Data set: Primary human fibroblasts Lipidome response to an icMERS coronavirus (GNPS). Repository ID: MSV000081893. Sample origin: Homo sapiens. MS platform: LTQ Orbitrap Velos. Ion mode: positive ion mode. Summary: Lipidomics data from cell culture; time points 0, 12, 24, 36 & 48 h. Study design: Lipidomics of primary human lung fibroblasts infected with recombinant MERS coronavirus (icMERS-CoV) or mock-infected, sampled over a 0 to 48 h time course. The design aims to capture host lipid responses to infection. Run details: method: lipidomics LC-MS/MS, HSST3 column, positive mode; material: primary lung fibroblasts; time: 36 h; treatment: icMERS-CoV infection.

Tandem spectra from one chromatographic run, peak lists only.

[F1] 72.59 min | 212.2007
86.085 = 1.000
100.129 = 0.368
124.108 = 0.036
141.165 = 0.598
152.195 = 0.597
153.110 = 0.249
154.136 = 0.175
155.128 = 0.083
169.193 = 0.064
179.084 = 0.025
180.145 = 0.078
183.150 = 0.055
194.221 = 0.556
195.235 = 0.190

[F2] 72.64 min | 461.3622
99.108 = 0.277
141.077 = 0.657
149.068 = 0.081
155.103 = 0.539
289.141 = 1.000
303.228 = 0.664
307.201 = 0.373
321.288 = 0.328
401.406 = 0.058
403.405 = 0.074
425.688 = 0.058
442.505 = 0.061
443.423 = 0.455
444.288 = 0.114

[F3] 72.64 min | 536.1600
149.044 = 0.599
167.055 = 0.193
221.083 = 0.101
223.063 = 0.084
225.042 = 0.073
239.094 = 0.065
281.050 = 0.571
299.061 = 1.000
326.964 = 0.065
341.017 = 0.068
344.975 = 0.319
355.068 = 0.025
359.028 = 0.137
415.035 = 0.179

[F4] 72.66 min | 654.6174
283.260 = 0.248
311.294 = 1.000
587.595 = 0.162
599.245 = 0.206

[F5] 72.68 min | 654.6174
283.207 = 0.147
311.328 = 0.110
397.965 = 0.116
440.490 = 0.076
543.493 = 0.094
567.533 = 0.102
578.490 = 0.147
594.487 = 0.255
595.512 = 0.165
596.640 = 0.216
599.253 = 0.454
619.722 = 0.145
636.577 = 1.000
637.531 = 0.845

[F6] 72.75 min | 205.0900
72.079 = 0.036
119.106 = 0.120
136.181 = 0.042
143.129 = 0.303
145.112 = 0.094
149.175 = 1.000
150.045 = 0.032
161.205 = 0.130
163.212 = 0.335
164.169 = 0.041
177.147 = 0.254
187.124 = 0.535
188.050 = 0.120

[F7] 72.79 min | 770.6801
369.372 = 0.875
497.696 = 0.083
502.718 = 0.091
525.456 = 0.091
629.676 = 0.108
638.000 = 0.100
639.029 = 0.472
639.885 = 0.493
710.816 = 0.145
711.730 = 0.111
712.606 = 0.137
735.719 = 0.106
752.752 = 1.000
753.689 = 0.452

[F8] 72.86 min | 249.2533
118.122 = 0.365
132.138 = 1.000

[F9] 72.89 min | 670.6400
283.352 = 0.077
369.395 = 0.091
397.369 = 0.130
414.371 = 0.306
482.444 = 0.168
483.522 = 0.172
552.711 = 0.084
553.791 = 0.249
610.558 = 0.114
611.665 = 0.157
612.585 = 0.194
635.115 = 0.093
652.759 = 1.000
653.626 = 0.639

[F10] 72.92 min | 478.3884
365.208 = 0.068
404.358 = 0.059
415.266 = 0.062
418.468 = 0.127
419.710 = 0.095
420.424 = 0.125
422.506 = 0.064
433.727 = 0.067
442.526 = 0.167
443.405 = 0.128
448.986 = 0.090
459.796 = 0.192
460.484 = 1.000
461.456 = 0.654

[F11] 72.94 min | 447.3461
85.061 = 0.104
99.089 = 0.123
141.064 = 0.602
149.039 = 0.054
289.072 = 1.000
289.829 = 0.040
307.193 = 0.287
429.384 = 0.026
431.140 = 0.056

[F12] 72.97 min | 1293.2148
666.771 = 0.140
1039.909 = 0.230
1042.044 = 1.000
1042.879 = 0.127
1082.060 = 0.269
1098.031 = 0.145
1109.885 = 0.159
1191.827 = 0.137
1231.584 = 0.197
1233.572 = 0.390
1235.576 = 0.133
1238.291 = 0.138
1257.775 = 0.120
1275.508 = 0.891

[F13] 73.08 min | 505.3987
281.112 = 0.099
282.158 = 0.043
283.192 = 0.132
335.202 = 0.051
393.367 = 0.048
411.054 = 0.079
417.289 = 0.054
429.505 = 0.063
445.504 = 0.125
447.442 = 0.133
469.558 = 0.068
487.541 = 1.000
488.592 = 0.212
497.212 = 0.135

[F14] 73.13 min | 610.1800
221.093 = 0.042
281.136 = 0.045
297.360 = 0.040
355.100 = 1.000
371.139 = 0.049
577.231 = 0.056
591.803 = 0.372
592.966 = 0.195

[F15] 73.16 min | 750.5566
390.425 = 0.098
392.435 = 0.106
429.406 = 0.099
501.507 = 0.091
576.644 = 0.090
654.594 = 0.115
663.464 = 0.120
690.595 = 0.313
692.735 = 0.194
714.777 = 0.168
715.742 = 0.113
732.094 = 0.427
732.808 = 1.000
733.897 = 0.754

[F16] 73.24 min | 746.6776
369.385 = 0.179
547.352 = 0.186
605.699 = 0.306
670.761 = 0.059
686.551 = 0.164
688.765 = 0.055
704.907 = 0.087
711.006 = 0.125
711.932 = 0.071
714.712 = 0.053
716.848 = 0.081
728.737 = 1.000
729.796 = 0.675
737.603 = 0.105

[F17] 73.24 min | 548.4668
97.101 = 0.723
109.101 = 0.570
120.995 = 1.000
123.116 = 0.485
133.086 = 0.536
135.116 = 0.483
151.147 = 0.441
152.829 = 0.449
160.968 = 0.545
171.927 = 0.497
224.276 = 0.454
349.665 = 0.485
364.995 = 0.436
508.017 = 0.421

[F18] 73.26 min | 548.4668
305.323 = 0.099
418.342 = 0.082
471.536 = 0.075
472.334 = 0.072
474.780 = 0.120
475.501 = 0.586
488.514 = 0.124
489.428 = 0.101
490.542 = 0.124
513.493 = 0.108
520.562 = 0.071
530.564 = 1.000
531.534 = 0.694
540.008 = 0.077

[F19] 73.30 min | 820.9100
521.662 = 0.064
549.676 = 0.152
564.667 = 0.086
743.856 = 0.062
747.642 = 0.065
760.894 = 0.100
762.837 = 0.108
777.803 = 0.074
784.779 = 0.091
785.987 = 0.102
802.180 = 0.199
802.966 = 1.000
803.894 = 0.940
804.779 = 0.088

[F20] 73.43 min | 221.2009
95.029 = 0.050
109.135 = 0.098
115.025 = 0.050
118.161 = 0.048
139.085 = 0.070
150.088 = 0.068
161.178 = 0.151
162.051 = 0.096
163.160 = 0.147
165.102 = 0.191
175.183 = 0.100
179.150 = 0.439
203.239 = 1.000
204.182 = 0.070

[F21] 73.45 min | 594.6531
213.053 = 0.047
309.325 = 0.126
310.308 = 0.392
311.313 = 0.482
327.336 = 0.220
328.339 = 0.217
338.377 = 0.093
352.391 = 0.046
356.388 = 1.000
409.105 = 0.059

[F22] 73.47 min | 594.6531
311.383 = 0.266
328.389 = 0.413
357.863 = 0.297
440.688 = 0.348
534.680 = 0.137
558.725 = 0.103
559.570 = 0.108
576.628 = 1.000
577.640 = 0.470
585.830 = 0.118

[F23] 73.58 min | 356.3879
210.114 = 0.037
268.186 = 0.131
269.037 = 0.046
271.245 = 0.033
283.256 = 0.062
296.033 = 0.081
297.184 = 0.049
311.307 = 0.030
312.347 = 0.035
314.187 = 0.035
320.374 = 0.025
321.325 = 0.035
338.368 = 1.000
339.297 = 0.542

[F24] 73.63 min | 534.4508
324.335 = 0.058
406.326 = 0.046
447.385 = 0.072
458.394 = 0.061
474.405 = 0.191
476.408 = 0.250
488.540 = 0.064
490.480 = 0.062
492.711 = 0.046
498.594 = 0.095
499.447 = 0.277
516.432 = 1.000
517.358 = 0.470
525.791 = 0.050

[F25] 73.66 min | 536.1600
149.044 = 0.429
167.055 = 0.134
221.083 = 0.095
223.063 = 0.096
239.094 = 0.063
281.050 = 0.570
299.061 = 1.000
341.017 = 0.077
344.975 = 0.139
359.027 = 0.156
415.035 = 0.520
417.855 = 0.033
476.868 = 0.053
503.105 = 0.085

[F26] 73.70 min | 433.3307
98.984 = 1.000
109.101 = 0.021
149.023 = 0.039
208.952 = 0.133
210.949 = 0.190
320.918 = 0.030

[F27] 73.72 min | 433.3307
85.098 = 0.102
127.075 = 0.368
141.092 = 0.496
210.988 = 0.159
275.087 = 0.763
289.075 = 0.752
293.260 = 0.183
307.267 = 0.171
318.900 = 0.129
320.934 = 1.000
322.943 = 0.740
375.347 = 0.089
415.367 = 0.553
416.296 = 0.304

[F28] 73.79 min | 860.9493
184.073 = 0.045
246.759 = 0.031
261.251 = 0.028
277.218 = 0.030
289.200 = 0.034
300.327 = 0.040
352.390 = 0.038
548.612 = 0.153
566.284 = 0.029
576.637 = 0.043
604.670 = 0.076
772.143 = 0.029
842.930 = 0.128
860.949 = 1.000

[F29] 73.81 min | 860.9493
576.809 = 0.022
608.599 = 0.049
787.012 = 0.025
800.877 = 0.042
801.613 = 0.034
824.906 = 0.046
826.266 = 0.025
842.996 = 0.422
843.966 = 1.000
844.777 = 0.020

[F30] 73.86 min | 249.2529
118.122 = 0.386
132.138 = 1.000
